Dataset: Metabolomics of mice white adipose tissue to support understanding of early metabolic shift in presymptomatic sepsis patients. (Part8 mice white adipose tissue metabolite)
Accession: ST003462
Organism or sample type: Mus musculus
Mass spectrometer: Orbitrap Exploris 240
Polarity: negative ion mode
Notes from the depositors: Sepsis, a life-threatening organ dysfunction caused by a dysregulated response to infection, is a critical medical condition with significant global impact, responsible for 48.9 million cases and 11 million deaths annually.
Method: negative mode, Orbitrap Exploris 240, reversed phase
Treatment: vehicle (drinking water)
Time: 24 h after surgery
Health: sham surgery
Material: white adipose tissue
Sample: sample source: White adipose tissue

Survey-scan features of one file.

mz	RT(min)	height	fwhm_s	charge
573.788	7.95	3.6e4	10	-
390.872	7.95	3.4e4	4	-
406.862	7.95	3.1e4	28	-
778.711	7.95	2.9e4	13	-
105.017	7.95	2.7e4	10	-
608.736	7.96	3.3e4	10	-
616.768	7.96	3.2e4	7	-
251.938	7.96	2.8e4	12	-
418.041	7.97	1.2e5	3	-
223.134	7.97	1.1e5	3	-
676.797	7.97	7.3e4	75	-
430.067	7.97	6.8e4	3	-
436.132	7.97	3.7e4	62	-
174.926	7.97	3.6e4	56	-
306.908	7.97	3.4e4	30	-
330.899	7.97	3.3e4	34	-
165.894	7.97	3.3e4	5	-
468.816	7.97	2.8e4	5	-
239.067	7.98	1.1e5	4	-
180.067	7.98	7.0e4	3	-
211.134	7.98	6.1e4	3	-
112.988	7.98	5.0e4	8	-
294.954	7.98	5.0e4	74	-
669.749	7.98	4.6e4	71	-
494.816	7.98	3.7e4	32	-
343.893	7.98	3.6e4	17	-
141.868	7.98	3.0e4	24	-
102.957	7.98	2.7e4	8	-
129.976	7.99	1.1e5	124	-
216.883	7.99	7.8e4	62	-
610.810	7.99	5.4e4	16	-
257.920	7.99	5.2e4	64	-
480.811	7.99	4.8e4	37	-
402.867	7.99	4.2e4	70	-
216.870	7.99	4.1e4	12	-
221.940	7.99	2.9e4	7	-
102.934	8.01	7.7e4	4	-
242.887	8.01	7.5e4	66	-
576.862	8.01	3.9e4	24	-
178.904	8.01	3.5e4	8	-
